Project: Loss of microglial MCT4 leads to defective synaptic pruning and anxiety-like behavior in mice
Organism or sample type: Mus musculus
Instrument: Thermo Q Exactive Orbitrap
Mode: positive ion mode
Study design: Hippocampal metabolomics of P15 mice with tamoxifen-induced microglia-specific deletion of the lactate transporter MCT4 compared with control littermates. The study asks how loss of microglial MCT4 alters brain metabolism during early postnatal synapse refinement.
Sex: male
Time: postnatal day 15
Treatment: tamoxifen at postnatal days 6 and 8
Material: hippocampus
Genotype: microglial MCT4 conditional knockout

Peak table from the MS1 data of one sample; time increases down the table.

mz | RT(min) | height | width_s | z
110.016 | 0.75 | 1.4e5 | 9 | -
140.022 | 0.75 | 1.4e5 | 6 | -
283.962 | 0.75 | 1.4e5 | 8 | -
174.034 | 0.75 | 1.4e5 | 4 | -
267.989 | 0.75 | 1.2e5 | 5 | -
264.990 | 0.75 | 1.2e5 | 4 | -
116.986 | 0.75 | 1.2e5 | 4 | -
500.951 | 0.75 | 1.2e5 | 7 | -
154.984 | 0.75 | 1.2e5 | 5 | -
190.029 | 0.75 | 1.1e5 | 4 | -
137.000 | 0.75 | 9.1e4 | 2 | -
142.991 | 0.75 | 8.6e4 | 4 | -
125.062 | 0.75 | 7.4e4 | 2 | -
312.028 | 0.75 | 6.4e4 | 2 | -
86.026 | 0.76 | 5.2e5 | 7 | -
177.958 | 0.76 | 4.3e5 | 8 | -
177.534 | 0.76 | 1.3e5 | 5 | -
191.935 | 0.76 | 8.2e4 | 8 | -
232.466 | 0.76 | 7.0e4 | 7 | -
229.975 | 0.77 | 6.4e5 | 8 | -
123.049 | 0.77 | 2.4e5 | 5 | -
202.485 | 0.77 | 1.7e5 | 3 | -
242.525 | 0.77 | 1.3e5 | 5 | -
166.015 | 0.77 | 7.5e4 | 2 | -
110.025 | 0.77 | 6.8e4 | 2 | -
123.058 | 0.77 | 5.4e5 | 1 | -
104.964 | 0.77 | 2.4e5 | 8 | -
182.029 | 0.77 | 1.8e5 | 5 | -
146.981 | 0.77 | 1.8e5 | 12 | -
386.047 | 0.77 | 1.7e5 | 10 | -
122.974 | 0.77 | 1.1e5 | 8 | -
113.017 | 0.77 | 9.7e4 | 6 | -
76.076 | 0.77 | 9.0e4 | 8 | -
210.471 | 0.77 | 8.7e4 | 6 | -
484.978 | 0.77 | 8.1e4 | 4 | -
428.028 | 0.78 | 1.1e5 | 6 | -
329.969 | 0.78 | 6.4e4 | 4 | -
286.925 | 0.78 | 5.3e4 | 3 | -
138.496 | 0.79 | 4.1e5 | 7 | -
189.958 | 0.79 | 1.1e5 | 3 | -
697.102 | 0.79 | 6.3e4 | 3 | -
243.017 | 0.79 | 1.8e5 | 4 | -
101.071 | 0.79 | 9.2e4 | 38 | -
288.942 | 0.80 | 1.7e5 | 10 | -
223.523 | 0.80 | 1.2e5 | 5 | -
98.515 | 0.80 | 9.6e4 | 4 | -
444.000 | 0.80 | 2.8e5 | 7 | -
214.003 | 0.80 | 2.2e5 | 12 | -
448.979 | 0.80 | 9.6e4 | 11 | -
242.536 | 0.80 | 8.4e4 | 7 | -
272.969 | 0.80 | 7.7e4 | 5 | -
90.977 | 0.80 | 6.9e4 | 4 | -
154.942 | 0.80 | 5.9e4 | 4 | -
172.977 | 0.81 | 5.9e5 | 13 | -
211.941 | 0.81 | 4.8e5 | 49 | -
222.504 | 0.81 | 3.5e5 | 6 | -
235.031 | 0.81 | 2.6e5 | 7 | -
90.009 | 0.81 | 2.0e5 | 2 | -
214.518 | 0.81 | 1.7e5 | 5 | -
230.009 | 0.81 | 1.5e5 | 10 | -
154.984 | 0.81 | 1.1e5 | 9 | -
222.023 | 0.81 | 9.0e4 | 8 | -
113.960 | 0.81 | 8.4e4 | 4 | -
207.986 | 0.81 | 7.9e4 | 5 | -
190.988 | 0.81 | 6.0e4 | 3 | -
116.510 | 0.81 | 1.2e5 | 8 | -
211.069 | 0.81 | 7.9e4 | 2 | -
346.038 | 0.81 | 6.1e4 | 2 | -
76.021 | 0.81 | 5.9e4 | 1 | -
126.990 | 0.81 | 5.8e4 | 4 | -
194.036 | 0.82 | 2.4e5 | 4 | -
182.528 | 0.82 | 1.0e5 | 2 | -
656.138 | 0.82 | 7.8e4 | 2 | -
179.049 | 0.82 | 1.6e5 | 3 | -
308.072 | 0.82 | 1.2e5 | 3 | -
459.987 | 0.82 | 8.3e4 | 2 | -
84.045 | 0.83 | 3.5e5 | 11 | -
123.051 | 0.83 | 2.3e5 | 5 | -
149.033 | 0.83 | 2.0e5 | 3 | -
85.076 | 0.83 | 1.7e5 | 2 | -
199.017 | 0.83 | 1.6e5 | 3 | -
156.518 | 0.83 | 1.6e5 | 2 | -
308.106 | 0.83 | 1.6e5 | 2 | -
613.160 | 0.83 | 1.5e5 | 3 | -
281.529 | 0.83 | 1.5e5 | 8 | -
578.022 | 0.83 | 1.4e5 | 3 | -
137.525 | 0.83 | 1.3e5 | 4 | -
173.523 | 0.83 | 1.3e5 | 5 | -
297.962 | 0.83 | 1.2e5 | 4 | -
182.104 | 0.83 | 1.1e5 | 2 | -
427.005 | 0.83 | 1.1e5 | 2 | -
177.007 | 0.83 | 1.0e5 | 4 | -
334.043 | 0.83 | 1.0e5 | 3 | -
233.059 | 0.83 | 9.6e4 | 2 | -
312.028 | 0.83 | 9.1e4 | 5 | -
273.039 | 0.83 | 7.9e4 | 2 | -
169.045 | 0.83 | 7.5e4 | 1 | -
165.499 | 0.83 | 7.0e4 | 3 | -
189.980 | 0.83 | 6.9e4 | 3 | -
562.049 | 0.83 | 6.8e4 | 2 | -
